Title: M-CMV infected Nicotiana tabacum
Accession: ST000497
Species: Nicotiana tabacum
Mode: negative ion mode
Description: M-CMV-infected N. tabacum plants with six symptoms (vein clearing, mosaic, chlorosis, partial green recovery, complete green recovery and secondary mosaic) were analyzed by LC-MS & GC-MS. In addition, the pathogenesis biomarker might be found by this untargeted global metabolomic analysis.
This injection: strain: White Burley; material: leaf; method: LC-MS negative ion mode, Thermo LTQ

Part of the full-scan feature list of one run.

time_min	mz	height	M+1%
0.15	88.3	1.6e3	-
0.29	111.2	7.1e2	-
0.55	205.0	1.0e3	-
0.55	405.0	7.5e2	-
0.56	219.1	1.9e3	-
0.56	638.3	1.1e3	-
0.59	122.3	1.3e3	-
0.61	330.9	5.2e3	-
0.61	288.0	5.6e3	-
0.61	439.0	5.6e3	-
0.61	424.9	5.3e3	-
0.61	353.0	4.8e3	-
0.61	436.0	4.2e3	-
0.61	144.1	4.0e3	-
0.62	152.9	5.7e3	-
0.62	384.9	5.6e3	-
0.62	344.8	5.2e3	-
0.62	473.9	5.1e3	-
0.62	340.0	5.0e3	-
0.62	377.0	5.0e3	-
0.62	356.0	4.9e3	-
0.62	521.8	4.9e3	-
0.62	466.9	4.9e3	-
0.62	276.9	4.8e3	-
0.62	360.0	4.8e3	-
0.62	476.9	4.7e3	-
0.62	317.0	4.7e3	-
0.62	436.9	4.7e3	-
0.62	300.2	4.7e3	-
0.62	294.8	4.6e3	-
0.62	270.9	4.6e3	-
0.62	399.9	4.6e3	-
0.62	712.9	4.6e3	-
0.62	522.9	4.6e3	-
0.62	462.8	4.5e3	-
0.62	487.9	4.5e3	-
0.62	421.0	4.5e3	-
0.62	480.0	4.4e3	-
0.62	422.0	4.3e3	-
0.62	496.9	4.3e3	-
0.62	520.8	4.2e3	-
0.62	345.8	4.2e3	-
0.62	475.8	4.1e3	-
0.62	154.9	4.1e3	-
0.62	500.7	4.1e3	-
0.62	300.9	4.0e3	-
0.62	347.9	4.0e3	-
0.62	557.8	4.0e3	-
0.62	524.8	4.0e3	-
0.62	328.9	3.9e3	-
0.62	499.9	3.8e3	-
0.62	434.9	3.7e3	-
0.62	569.8	3.6e3	-
0.62	534.9	3.6e3	-
0.62	541.9	3.5e3	-
0.62	590.0	3.5e3	-
0.62	486.9	3.5e3	-
0.62	715.8	3.5e3	-
0.62	519.9	3.5e3	-
0.62	326.0	3.3e3	-
0.62	152.1	3.3e3	-
0.62	606.6	3.3e3	-
0.62	647.6	3.1e3	-
0.62	469.8	3.1e3	-
0.62	510.9	3.1e3	-
0.62	620.8	3.1e3	-
0.62	792.6	2.9e3	-
0.62	584.8	2.9e3	-
0.62	645.9	2.9e3	-
0.62	204.1	2.9e3	-
0.62	432.0	2.8e3	-
0.62	484.8	2.8e3	-
0.62	577.5	2.7e3	-
0.62	489.0	2.5e3	-
0.62	393.0	2.5e3	-
0.62	750.7	2.4e3	-
0.62	653.6	2.4e3	-
0.62	655.8	2.3e3	-
0.62	278.1	2.0e3	-
0.63	532.7	5.5e3	47
0.63	506.9	5.2e3	-
0.63	357.9	5.2e3	-
0.63	199.0	5.0e3	-
0.63	468.9	5.0e3	-
0.63	523.9	4.9e3	-
0.63	357.0	4.8e3	-
0.63	383.0	4.7e3	-
0.63	514.8	4.6e3	-
0.63	461.9	4.6e3	-
0.63	594.8	4.4e3	-
0.63	405.0	4.4e3	-
0.63	127.0	4.4e3	-
0.63	503.8	4.2e3	-
0.63	474.9	4.1e3	-
0.63	579.0	4.1e3	-
0.63	456.9	4.1e3	-
0.63	450.9	4.0e3	-
0.63	398.9	3.9e3	-
0.63	389.0	3.9e3	-
0.63	504.9	3.9e3	-
